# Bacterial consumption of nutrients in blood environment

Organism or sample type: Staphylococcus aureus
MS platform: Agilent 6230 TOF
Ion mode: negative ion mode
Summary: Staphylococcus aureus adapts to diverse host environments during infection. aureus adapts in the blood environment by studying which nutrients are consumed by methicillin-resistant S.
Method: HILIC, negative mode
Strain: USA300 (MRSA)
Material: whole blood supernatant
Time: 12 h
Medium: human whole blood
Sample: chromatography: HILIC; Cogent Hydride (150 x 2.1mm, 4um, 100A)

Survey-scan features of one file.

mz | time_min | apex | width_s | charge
463.176 | 1.40 | 1.8e4 | 12 | -
196.809 | 1.40 | 1.8e4 | 7 | -
211.803 | 1.40 | 1.7e4 | 10 | -
427.178 | 1.40 | 1.6e4 | 11 | -
157.861 | 1.40 | 1.5e4 | 7 | -
441.204 | 1.40 | 1.4e4 | 6 | -
340.078 | 1.40 | 1.3e4 | 8 | -
229.109 | 1.40 | 1.2e4 | 6 | -
310.084 | 1.40 | 1.0e4 | 5 | -
96.921 | 1.40 | 9.0e3 | 8 | -
203.797 | 1.40 | 8.0e3 | 5 | -
244.067 | 1.41 | 2.5e4 | 4 | -
226.786 | 1.41 | 2.4e4 | 5 | -
349.126 | 1.41 | 1.9e4 | 6 | -
199.033 | 1.41 | 1.8e4 | 5 | -
203.092 | 1.41 | 1.8e4 | 10 | -
164.834 | 1.41 | 1.6e4 | 9 | -
84.975 | 1.41 | 1.6e4 | 15 | -
238.073 | 1.41 | 1.6e4 | 11 | -
110.898 | 1.41 | 1.0e4 | 9 | -
238.983 | 1.43 | 3.1e4 | 10 | -
133.950 | 1.43 | 1.9e4 | 17 | -
138.860 | 1.43 | 1.8e4 | 8 | -
108.901 | 1.43 | 1.4e4 | 11 | -
182.833 | 1.43 | 1.0e4 | 4 | -
257.812 | 1.43 | 9.2e3 | 4 | -
92.007 | 1.43 | 7.0e3 | 18 | -
624.327 | 1.43 | 5.9e3 | 5 | -
218.776 | 1.45 | 2.9e4 | 4 | -
212.785 | 1.45 | 2.4e4 | 4 | -
475.006 | 1.45 | 7.8e3 | 4 | -
156.923 | 1.46 | 1.7e4 | 6 | -
378.919 | 1.46 | 9.5e3 | 11 | -
229.042 | 1.48 | 2.2e4 | 8 | -
1053.873 | 1.48 | 1.7e4 | 8 | -
252.903 | 1.48 | 1.4e4 | 8 | -
216.927 | 1.48 | 1.1e4 | 20 | -
286.980 | 1.50 | 2.3e4 | 7 | -
569.251 | 1.50 | 1.9e4 | 7 | -
602.893 | 1.50 | 1.4e4 | 6 | -
182.996 | 1.50 | 1.2e4 | 15 | -
716.843 | 1.50 | 7.7e3 | 4 | -
235.042 | 1.51 | 3.3e4 | 6 | -
512.154 | 1.51 | 3.1e4 | 5 | -
59.014 | 1.51 | 2.8e4 | 5 | -
364.119 | 1.51 | 2.7e4 | 4 | -
498.141 | 1.51 | 2.6e4 | 4 | -
224.024 | 1.51 | 2.4e4 | 4 | -
145.013 | 1.51 | 2.3e4 | 4 | -
369.067 | 1.51 | 2.3e4 | 4 | -
495.180 | 1.51 | 2.0e4 | 4 | -
342.046 | 1.51 | 2.0e4 | 6 | -
619.287 | 1.51 | 2.0e4 | 4 | -
700.869 | 1.51 | 2.0e4 | 7 | -
261.032 | 1.51 | 1.8e4 | 5 | -
446.097 | 1.51 | 1.8e4 | 4 | -
455.008 | 1.51 | 1.8e4 | 6 | -
158.985 | 1.51 | 1.5e4 | 27 | -
552.986 | 1.51 | 1.5e4 | 6 | -
597.285 | 1.51 | 1.5e4 | 7 | -
464.108 | 1.51 | 1.4e4 | 4 | -
599.313 | 1.51 | 1.4e4 | 5 | -
595.282 | 1.51 | 1.4e4 | 4 | -
241.004 | 1.51 | 1.3e4 | 10 | -
151.028 | 1.51 | 1.2e4 | 5 | -
496.177 | 1.51 | 1.2e4 | 5 | -
368.091 | 1.51 | 1.0e4 | 5 | -
478.210 | 1.51 | 9.9e3 | 8 | -
498.913 | 1.51 | 9.1e3 | 6 | -
284.044 | 1.51 | 8.9e3 | 4 | -
382.095 | 1.51 | 8.5e3 | 6 | -
224.510 | 1.51 | 6.6e3 | 11 | -
650.962 | 1.53 | 3.1e4 | 4 | -
465.178 | 1.53 | 2.8e4 | 7 | -
379.066 | 1.53 | 2.7e4 | 4 | -
413.096 | 1.53 | 2.4e4 | 8 | -
453.034 | 1.53 | 2.4e4 | 8 | -
297.045 | 1.53 | 2.3e4 | 6 | -
1045.993 | 1.53 | 2.0e4 | 4 | -
1057.893 | 1.53 | 1.9e4 | 11 | 1
428.091 | 1.53 | 1.9e4 | 6 | -
480.189 | 1.53 | 1.8e4 | 7 | -
484.102 | 1.53 | 1.4e4 | 9 | -
473.220 | 1.53 | 1.3e4 | 5 | -
387.064 | 1.53 | 1.0e4 | 7 | -
640.323 | 1.53 | 9.9e3 | 4 | -
230.019 | 1.53 | 7.7e3 | 5 | -
417.065 | 1.53 | 7.0e3 | 6 | -
601.054 | 1.55 | 3.0e4 | 4 | -
402.996 | 1.55 | 2.5e4 | 6 | -
439.015 | 1.55 | 2.5e4 | 7 | -
596.883 | 1.55 | 1.8e4 | 8 | -
748.940 | 1.55 | 1.7e4 | 5 | -
713.158 | 1.55 | 8.8e3 | 4 | -
284.985 | 1.56 | 2.6e4 | 11 | -
531.004 | 1.56 | 1.7e4 | 5 | -
694.861 | 1.56 | 1.6e4 | 6 | -
798.844 | 1.56 | 1.3e4 | 9 | -
517.205 | 1.56 | 1.3e4 | 8 | -
546.282 | 1.56 | 1.2e4 | 6 | -
774.328 | 1.56 | 1.1e4 | 12 | 1
500.971 | 1.56 | 8.1e3 | 6 | -
486.913 | 1.56 | 7.5e3 | 5 | -
594.161 | 1.56 | 6.4e3 | 4 | -
872.307 | 1.58 | 2.3e4 | 9 | 1
680.862 | 1.58 | 1.2e4 | 5 | -
629.191 | 1.58 | 9.2e3 | 8 | -
660.229 | 1.58 | 6.9e3 | 7 | -
524.104 | 1.60 | 2.2e4 | 8 | -
479.021 | 1.60 | 1.8e4 | 7 | -
700.173 | 1.60 | 1.4e4 | 9 | -
381.041 | 1.60 | 1.3e4 | 5 | -
643.105 | 1.60 | 1.2e4 | 11 | -
545.129 | 1.60 | 1.2e4 | 17 | -
381.107 | 1.60 | 9.9e3 | 7 | -
233.947 | 1.61 | 3.1e4 | 10 | -
256.919 | 1.61 | 2.7e4 | 11 | -
418.039 | 1.61 | 1.9e4 | 8 | -
664.258 | 1.61 | 1.8e4 | 7 | -
428.856 | 1.61 | 1.7e4 | 34 | -
586.852 | 1.61 | 1.6e4 | 9 | -
552.085 | 1.61 | 1.1e4 | 5 | -
621.226 | 1.61 | 1.1e4 | 7 | -
456.102 | 1.61 | 1.0e4 | 9 | -
576.998 | 1.61 | 7.0e3 | 5 | -
496.863 | 1.61 | 5.8e3 | 6 | -
224.863 | 1.61 | 5.8e3 | 6 | -
728.793 | 1.63 | 2.6e4 | 31 | -
154.966 | 1.63 | 1.7e4 | 7 | -
296.982 | 1.63 | 1.5e4 | 6 | -
608.835 | 1.63 | 1.3e4 | 8 | -
624.807 | 1.63 | 1.1e4 | 8 | -
632.786 | 1.63 | 1.1e4 | 7 | -
744.768 | 1.63 | 9.2e3 | 9 | -
826.772 | 1.63 | 8.6e3 | 7 | -
719.209 | 1.63 | 7.1e3 | 7 | -
1115.948 | 1.65 | 2.5e4 | 10 | -
392.904 | 1.65 | 1.9e4 | 13 | -
526.832 | 1.66 | 3.1e4 | 18 | -
507.124 | 1.66 | 2.5e4 | 12 | -
987.047 | 1.66 | 1.2e4 | 9 | -
965.062 | 1.66 | 9.3e3 | 5 | -
1085.023 | 1.66 | 9.3e3 | 6 | -
883.060 | 1.66 | 8.4e3 | 5 | -
212.912 | 1.66 | 7.5e3 | 8 | -
115.919 | 1.68 | 1.4e4 | 11 | -
671.134 | 1.68 | 1.4e4 | 10 | -
747.129 | 1.68 | 1.1e4 | 6 | -
62.963 | 1.68 | 8.7e3 | 11 | -
785.083 | 1.68 | 6.8e3 | 6 | -
889.067 | 1.68 | 5.8e3 | 5 | -
1057.912 | 1.70 | 1.5e4 | 10 | -
622.269 | 1.70 | 9.3e3 | 4 | -
442.087 | 1.71 | 2.4e4 | 11 | -
544.271 | 1.71 | 2.0e4 | 11 | -
642.243 | 1.71 | 1.9e4 | 8 | 1
571.132 | 1.71 | 1.8e4 | 13 | -
359.038 | 1.71 | 1.5e4 | 11 | -
620.262 | 1.71 | 1.4e4 | 8 | -
891.385 | 1.71 | 1.4e4 | 8 | 1
320.061 | 1.71 | 1.4e4 | 16 | -
868.157 | 1.71 | 1.4e4 | 8 | -
411.018 | 1.71 | 1.2e4 | 8 | -
510.076 | 1.71 | 1.0e4 | 8 | -
582.187 | 1.71 | 9.6e3 | 10 | -
438.038 | 1.71 | 9.4e3 | 7 | -
114.934 | 1.71 | 8.2e3 | 13 | -
283.030 | 1.71 | 7.9e3 | 13 | -
272.015 | 1.73 | 3.0e4 | 7 | -
364.947 | 1.73 | 2.0e4 | 16 | -
454.196 | 1.73 | 1.7e4 | 7 | -
313.043 | 1.73 | 1.7e4 | 10 | -
340.055 | 1.73 | 1.5e4 | 8 | -
389.073 | 1.73 | 1.2e4 | 12 | -
286.029 | 1.73 | 1.1e4 | 7 | -
348.951 | 1.73 | 1.1e4 | 17 | -
765.371 | 1.73 | 1.0e4 | 6 | -
336.071 | 1.73 | 9.4e3 | 7 | -
508.896 | 1.73 | 9.1e3 | 13 | -
779.384 | 1.73 | 8.3e3 | 5 | -
646.258 | 1.73 | 7.7e3 | 10 | -
497.169 | 1.73 | 7.6e3 | 7 | -
354.886 | 1.75 | 2.4e4 | 9 | -
274.920 | 1.75 | 2.2e4 | 9 | -
185.036 | 1.75 | 2.1e4 | 4 | -
378.854 | 1.75 | 2.0e4 | 8 | -
205.031 | 1.75 | 2.0e4 | 14 | -
479.173 | 1.75 | 2.0e4 | 12 | -
316.076 | 1.75 | 1.8e4 | 7 | -
266.974 | 1.75 | 1.8e4 | 12 | -
150.016 | 1.75 | 1.5e4 | 9 | -
396.854 | 1.75 | 1.5e4 | 7 | -
708.976 | 1.75 | 1.4e4 | 10 | -
589.019 | 1.75 | 1.4e4 | 11 | -
243.054 | 1.75 | 1.3e4 | 5 | -
394.855 | 1.75 | 1.2e4 | 5 | -
225.080 | 1.75 | 1.2e4 | 4 | -
298.030 | 1.75 | 1.2e4 | 10 | -
378.905 | 1.75 | 1.1e4 | 6 | -
194.030 | 1.75 | 1.0e4 | 20 | -
